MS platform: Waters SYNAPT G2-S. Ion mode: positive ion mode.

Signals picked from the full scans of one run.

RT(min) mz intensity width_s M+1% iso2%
1.47 707.118 6.6e2 29 - -
1.47 226.103 6.0e2 47 - -
1.50 613.171 1.1e3 48 - -
1.50 376.350 6.3e2 24 - -
1.52 537.155 9.3e2 23 - -
1.59 212.234 6.1e2 9 - -
1.65 781.144 6.3e2 13 - -
1.65 688.179 6.0e2 6 - -
1.65 688.195 5.7e2 8 - -
1.97 836.231 7.9e2 6 - -
2.05 528.504 6.6e2 56 - -
2.05 837.222 5.9e2 10 - -
2.07 782.132 6.3e2 12 - -
2.12 386.117 6.1e2 9 - -
2.14 707.116 7.8e2 19 - -
2.14 802.231 6.0e2 9 - -
2.19 538.152 8.3e2 10 - -
2.20 402.091 8.5e2 34 - -
2.20 269.017 7.6e2 28 - -
2.22 536.156 1.7e3 87 - -
2.22 375.092 1.1e3 20 - -
2.22 350.105 8.7e2 23 - -
2.22 176.872 7.1e2 43 - -
2.22 160.899 6.5e2 27 - -
2.22 182.078 5.7e2 21 - -
2.24 610.173 5.0e3 114 62 -
2.24 226.104 7.5e2 39 - -
2.24 231.062 7.0e2 21 - -
2.24 614.170 6.3e2 13 - -
2.25 281.085 2.6e3 42 - -
2.25 265.111 1.2e3 21 - -
2.25 570.587 7.4e2 79 - -
2.25 352.121 5.8e2 15 - -
2.27 111.090 5.7e2 28 - -
2.29 359.118 8.5e2 27 - -
2.29 312.150 7.3e2 62 - -
2.29 802.233 6.5e2 22 58 -
2.32 460.469 7.1e2 18 - -
2.34 112.894 8.7e2 48 - -
2.34 341.013 5.8e2 14 - -
2.41 706.119 7.2e2 21 - -
2.56 836.211 6.1e2 10 - -
2.66 326.372 9.4e2 46 - -
2.95 528.503 6.8e2 24 - -
3.10 530.519 6.3e2 33 - -
3.11 781.135 1.2e3 8 - -
3.13 781.142 8.9e2 10 - -
3.18 779.135 1.6e3 34 - -
3.18 612.172 1.1e3 38 - -
3.22 615.392 1.1e3 22 - -
3.28 782.133 6.3e2 33 - -
3.30 516.531 6.4e2 39 - -
3.30 253.043 5.6e2 50 - -
3.38 124.085 8.2e2 106 - -
3.38 706.116 6.1e2 13 - -
3.40 666.572 7.8e2 16 - -
3.40 516.534 5.6e2 15 - -
3.42 423.190 1.4e3 70 - -
3.43 707.118 6.1e2 7 - -
3.47 681.567 5.6e2 14 - -
3.53 762.204 1.1e3 64 - -
3.53 706.121 6.0e2 31 - -
3.55 688.185 6.7e2 38 - -
3.60 687.180 5.7e2 6 - -
3.63 782.137 6.7e2 7 - -
3.65 780.135 1.4e3 24 - -
3.68 439.164 1.3e3 69 - -
3.68 836.211 6.6e2 12 - -
3.70 182.187 2.8e3 85 18 -
3.72 705.118 9.0e2 30 - -
3.88 705.117 6.7e2 20 - -
4.22 275.100 1.3e3 62 22 -
4.22 169.130 6.5e2 15 - -
4.22 125.105 5.8e2 10 - -
4.24 150.110 1.2e3 22 - -
4.24 118.084 7.3e2 13 - -
4.26 139.048 6.2e2 5 - -
4.29 832.224 7.1e3 94 - -
4.29 761.205 2.9e3 15 47 17
4.29 186.070 2.0e3 7 - -
4.29 613.169 6.8e2 11 - -
4.29 164.089 6.6e2 11 - -
4.31 129.100 4.7e3 5 - -
4.31 231.062 1.0e3 8 - -
4.31 415.028 5.8e2 6 - -
4.34 265.111 8.1e3 7 - -
4.34 111.090 7.6e3 6 - -
4.34 170.126 6.9e3 6 - -
4.34 833.225 6.3e3 86 78 43
4.34 386.117 2.7e3 6 20 -
4.34 299.104 2.6e3 7 - -
4.34 288.082 2.5e3 7 - -
4.34 289.066 2.4e3 7 - -
4.34 315.080 2.4e3 9 - -
4.34 687.187 1.9e3 12 64 -
4.34 252.165 1.8e3 7 - -
4.34 375.091 1.4e3 10 - -
4.34 402.090 1.2e3 10 - -
4.34 302.098 1.1e3 8 - -
4.34 287.087 1.1e3 8 - -
4.34 334.131 1.1e3 7 - -
4.34 194.076 1.0e3 11 - -
4.34 226.176 1.0e3 11 - -
4.34 344.108 8.8e2 10 - -
4.34 281.045 7.7e2 11 - -
4.34 278.096 7.5e2 7 - -
4.34 294.167 7.0e2 6 - -
4.34 194.150 6.1e2 8 - -
4.34 430.151 5.7e2 7 - -
4.35 359.118 3.9e3 7 20 9
4.35 610.172 3.5e3 13 47 46
4.35 665.570 2.0e3 25 26 13
4.35 226.103 9.2e2 9 - -
4.35 330.091 8.7e2 9 - -
4.35 691.584 7.8e2 12 43 21
4.35 295.123 7.0e2 10 - -
4.35 310.162 6.8e2 10 28 -
4.35 312.149 6.3e2 8 - -
4.35 149.023 6.0e2 13 - -
4.35 209.150 5.9e2 10 - -
4.35 792.657 5.8e2 12 54 -
4.35 182.078 5.8e2 16 - -
4.35 651.557 5.7e2 11 53 -
4.37 536.156 9.2e2 7 - -
4.37 681.563 8.9e2 23 - -
4.39 799.231 3.5e3 5 - -
4.39 179.032 1.5e3 3 - -
4.40 800.232 3.3e3 6 69 44
4.40 536.152 7.5e2 13 - -
4.42 666.573 1.0e3 18 - -
4.44 785.217 9.7e2 3 71 -
4.47 392.238 1.3e3 24 - -
4.47 241.267 8.4e2 37 - -
4.49 423.190 9.7e2 13 - -
4.51 615.391 1.3e3 14 41 -
4.51 269.298 6.7e2 31 - -
4.51 375.090 6.3e2 11 - -
4.52 281.084 1.1e3 13 - -
4.52 348.319 6.2e2 14 - -
4.54 312.148 5.6e2 15 - -
4.66 779.135 9.3e2 9 - -
4.66 781.132 8.3e2 8 - -
4.66 439.164 7.7e2 13 30 -
4.67 176.872 7.3e2 7 - -
4.69 160.898 7.4e2 17 - -
4.71 801.239 5.6e2 7 - -
5.06 780.136 6.7e2 20 - -
5.10 253.043 8.9e2 9 24 -
5.11 160.899 6.4e2 13 - -
5.23 762.196 7.1e2 8 - -
5.33 253.042 6.8e2 6 17 -
5.35 253.044 1.0e3 17 12 -
5.36 801.230 6.7e2 10 53 -
5.41 779.135 7.1e2 22 - -
5.41 160.898 6.1e2 25 - -
5.65 799.234 7.2e2 54 - -
5.82 194.114 7.0e2 4 - -
5.96 836.233 7.5e2 14 - -
6.03 487.498 1.2e3 43 - -
6.03 687.192 1.0e3 15 - -
6.07 423.191 1.0e3 51 25 -
6.07 388.386 8.9e2 33 - -
6.07 836.222 8.1e2 63 - -
6.07 402.090 5.8e2 42 - -
6.07 310.165 5.6e2 8 - -
6.08 315.081 7.1e2 13 19 -
6.14 288.082 6.8e2 11 - -
6.14 289.066 6.1e2 24 - -
6.14 800.234 5.7e2 22 - -
6.17 241.268 8.5e2 11 - -
6.19 681.565 5.7e2 24 56 -
6.32 388.388 9.2e2 8 - -
6.50 762.210 8.1e2 13 - -
6.77 430.152 6.6e2 21 - -
6.77 339.367 6.3e2 25 - -
6.80 359.118 1.3e3 21 - -
6.80 299.104 1.1e3 27 11 -
6.82 281.085 1.4e3 24 - -
6.82 288.081 7.0e2 19 26 -
6.84 295.124 5.9e2 15 - -
6.86 315.080 8.8e2 20 - -
6.87 385.140 6.0e2 18 - -
6.89 423.191 1.1e3 22 - -
6.89 294.168 8.5e2 42 - -
6.89 691.586 6.9e2 17 - -
6.89 439.165 6.9e2 18 22 -
6.91 764.620 6.3e2 5 - -
6.92 182.078 6.6e2 12 - -
6.92 302.098 5.8e2 19 - -
6.94 375.091 1.5e3 21 21 -
6.94 236.145 6.5e2 21 - -
6.96 348.320 7.3e2 7 38 -
6.98 288.084 7.8e2 12 - -
6.98 386.117 5.7e2 21 - -
6.99 230.244 6.2e2 33 - -
7.16 611.173 9.5e2 146 - -
7.16 388.388 6.4e2 9 - -
7.43 836.228 5.6e2 15 - -
7.58 389.389 5.6e2 6 - -
7.61 310.162 6.9e2 79 - -
7.66 760.206 3.8e3 329 - -
7.70 550.621 5.7e2 8 - -
7.71 836.220 1.0e3 45 - -
7.73 446.126 8.1e2 21 - -
7.73 149.023 7.1e2 19 - -
7.76 612.170 7.3e2 27 - -
7.88 687.188 1.3e3 187 - -
8.00 764.629 6.4e2 18 - -
8.10 550.618 7.1e2 32 - -
8.11 834.224 3.0e3 138 - -
8.11 446.127 1.0e3 21 - -
8.11 310.162 7.7e2 30 - -
8.11 691.584 7.5e2 13 58 -
8.11 226.176 6.5e2 20 - -
8.15 359.118 2.1e3 19 - -
8.15 762.203 1.2e3 13 - -
8.15 288.082 1.1e3 19 - -
8.15 339.367 8.9e2 20 - -
8.15 226.103 6.3e2 21 - -
8.15 194.075 5.6e2 9 - -
8.16 275.101 1.4e3 187 - -
8.16 236.145 1.2e3 20 - -
8.16 738.609 6.5e2 19 - -
8.18 439.165 6.5e2 20 - -
8.20 402.091 1.2e3 19 32 -
8.20 241.268 7.5e2 22 - -
8.22 295.125 7.5e2 19 - -
8.22 182.078 6.3e2 20 - -
8.23 386.118 8.0e2 16 40 -
8.25 194.076 8.5e2 9 - -
8.27 289.066 1.3e3 21 17 -
8.27 401.113 9.9e2 19 - -
8.27 352.208 6.9e2 22 30 -
8.27 762.215 6.4e2 6 - -
8.27 230.244 6.1e2 27 - -
8.28 375.091 2.4e3 19 - -
8.28 355.361 6.6e2 18 - -
8.28 302.098 6.3e2 19 - -
8.30 385.139 1.0e3 19 - -
8.30 386.116 9.1e2 21 - -
8.32 315.079 1.7e3 20 18 -
8.32 430.153 8.3e2 19 - -
8.32 681.565 7.4e2 15 - -
8.40 764.630 6.2e2 6 - -
8.47 536.156 6.6e2 13 - -
8.48 835.232 8.4e2 5 - -
8.63 355.063 5.6e2 32 - -
8.65 762.205 8.8e2 45 - -
8.70 124.085 5.6e2 37 - -
8.90 765.637 5.7e2 6 - -
8.92 294.168 9.9e2 112 - -
8.92 169.131 6.3e2 20 - -
8.92 439.164 5.5e2 8 - -
8.95 360.120 7.6e2 5 38 -
8.95 339.367 6.5e2 13 - -
8.99 388.386 7.9e2 32 - -
9.00 299.105 3.9e3 16 - -
9.00 281.084 2.2e3 11 19 -
9.00 401.114 1.6e3 16 - -
9.00 385.140 1.6e3 18 - -
9.00 348.319 7.0e2 26 - -
9.00 305.040 6.8e2 9 - -
9.00 487.148 6.3e2 11 38 -
9.02 375.092 4.0e3 14 18 -
9.02 359.118 3.6e3 16 - -
9.02 315.079 3.2e3 19 - -
9.02 265.111 3.1e3 11 22 -
9.02 402.091 2.4e3 16 22 -
9.02 289.066 1.5e3 18 20 -
9.02 288.083 1.2e3 18 - -
9.02 226.176 8.8e2 16 - -
9.02 350.105 8.5e2 13 26 -
9.02 304.056 8.4e2 9 - -
9.02 334.130 8.4e2 12 - -
9.02 473.125 7.6e2 11 - -
9.02 287.087 6.6e2 9 - -
9.02 836.228 6.2e2 13 - -
9.02 550.618 5.9e2 17 - -
9.02 387.119 5.7e2 15 - -
9.04 305.298 2.8e3 342 - -
9.04 310.126 1.8e3 11 19 -
9.04 738.611 1.3e3 13 - -
9.04 150.110 1.1e3 46 - -
9.04 240.228 9.3e2 8 - -
9.04 695.616 9.2e2 7 59 -
9.04 331.055 8.8e2 19 - -
9.04 415.147 6.5e2 8 - -
9.04 752.626 6.4e2 12 60 -
9.04 116.069 5.7e2 7 - -
9.04 190.104 5.5e2 7 - -
9.06 665.571 4.6e3 8 48 13
9.06 236.145 3.7e3 7 15 -
9.06 764.626 2.6e3 15 50 19
9.06 226.103 2.2e3 5 15 -
9.06 182.078 2.2e3 6 - -
9.06 186.103 1.9e3 5 - -
9.06 230.092 1.8e3 4 - -
9.06 136.060 1.7e3 7 - -
9.06 432.172 1.5e3 5 - -
9.06 154.084 1.4e3 5 - -
9.06 346.125 1.4e3 6 - -
9.06 651.556 1.4e3 6 35 -
9.06 164.089 1.2e3 6 - -
9.06 118.084 1.1e3 6 - -
9.06 295.125 1.0e3 6 - -
9.06 337.136 9.9e2 5 - -
9.06 723.653 7.4e2 10 - -
9.06 253.114 6.8e2 6 - -
9.06 373.134 6.7e2 6 - -
9.06 280.112 6.4e2 3 - -
9.06 208.094 6.3e2 9 - -
9.06 180.100 6.3e2 5 - -
9.06 319.126 6.0e2 7 - -
9.06 479.208 6.0e2 7 - -
9.06 278.097 5.9e2 12 - -
9.06 199.105 5.8e2 4 - -
9.06 393.241 5.7e2 7 - -
9.07 691.586 2.0e3 7 48 19
9.07 268.099 1.8e3 6 - -
9.07 168.045 1.4e3 19 - -
9.07 835.226 1.2e3 11 61 -
9.07 408.172 1.2e3 5 25 -
9.07 312.148 1.0e3 6 24 -
9.07 681.565 9.4e2 19 50 -
9.07 224.090 9.3e2 12 - -
9.07 302.099 8.6e2 13 - -
9.07 723.644 7.3e2 11 - -
9.07 778.642 7.0e2 10 44 -
9.07 414.161 6.6e2 18 29 -
9.07 399.244 6.0e2 12 - -
9.07 324.142 5.9e2 11 - -
9.09 446.127 1.8e3 11 - -
9.09 386.117 1.7e3 18 - -
9.09 430.153 1.4e3 16 - -
9.09 316.081 9.7e2 12 - -
9.09 457.153 6.0e2 12 - -
9.09 186.055 5.7e2 11 - -
9.11 423.191 1.1e3 9 - -
9.17 612.171 7.5e2 11 - -
9.29 688.188 5.9e2 26 - -
9.36 695.620 5.7e2 9 33 -
9.38 236.145 2.4e3 6 - -
9.38 186.103 1.5e3 4 - -
9.38 230.091 1.3e3 6 - -
9.38 136.059 1.2e3 7 - -
9.38 182.078 1.2e3 4 - -
9.38 268.099 1.1e3 6 - -
9.38 226.103 1.1e3 4 - -
9.38 164.088 1.0e3 4 - -
9.38 310.125 1.0e3 6 - -
9.38 154.084 8.6e2 4 - -
9.38 149.023 7.7e2 7 - -
9.38 432.171 7.4e2 5 - -
9.38 118.084 6.9e2 4 - -
9.38 346.125 6.3e2 5 - -
9.38 312.150 5.6e2 9 - -
9.46 836.231 6.1e2 9 - -
9.56 836.221 6.6e2 29 - -
9.61 285.329 6.0e2 24 - -
10.05 334.130 5.8e2 15 - -
10.06 302.099 5.6e2 22 - -
10.13 164.089 7.0e2 59 - -
10.17 312.149 5.6e2 11 - -
10.20 230.092 8.8e2 30 - -
10.25 739.616 7.2e2 13 - -
10.25 226.177 6.3e2 8 - -
10.25 346.125 5.5e2 19 - -
10.33 226.104 9.0e2 15 - -
10.35 652.557 5.7e2 22 - -
10.37 692.589 5.9e2 15 - -
10.42 765.630 1.1e3 63 - -
10.45 762.204 7.7e2 76 - -
10.47 666.574 1.7e3 47 - -
10.47 186.103 9.5e2 36 - -
10.51 118.084 8.8e2 16 - -
10.58 762.210 8.3e2 14 21 16
10.58 279.089 6.7e2 31 - -
10.58 836.224 6.1e2 17 - -
10.94 619.336 5.7e2 4 55 -
10.95 836.222 6.4e2 24 - -
10.99 778.646 7.0e2 15 - -
11.05 337.135 5.8e2 17 - -
11.07 360.120 9.0e2 36 - -
11.07 731.347 6.5e2 6 - -
11.09 712.366 8.0e3 4 72 -
11.09 651.556 1.4e3 35 - -
11.09 723.356 1.2e3 4 64 -
11.09 150.111 1.1e3 14 - -
11.09 835.230 1.0e3 5 - -
11.09 713.869 7.6e2 4 - -
11.09 682.567 6.0e2 36 - -
11.10 312.150 6.1e2 25 - -
11.10 386.142 5.7e2 15 - -
11.14 236.145 4.0e3 38 14 -
11.14 738.609 1.5e3 16 - -
11.14 331.055 9.1e2 36 - -
11.15 268.099 2.1e3 37 - -
11.15 330.092 7.5e2 31 - -
11.15 432.172 5.9e2 17 - -
11.17 764.625 3.3e3 53 47 15
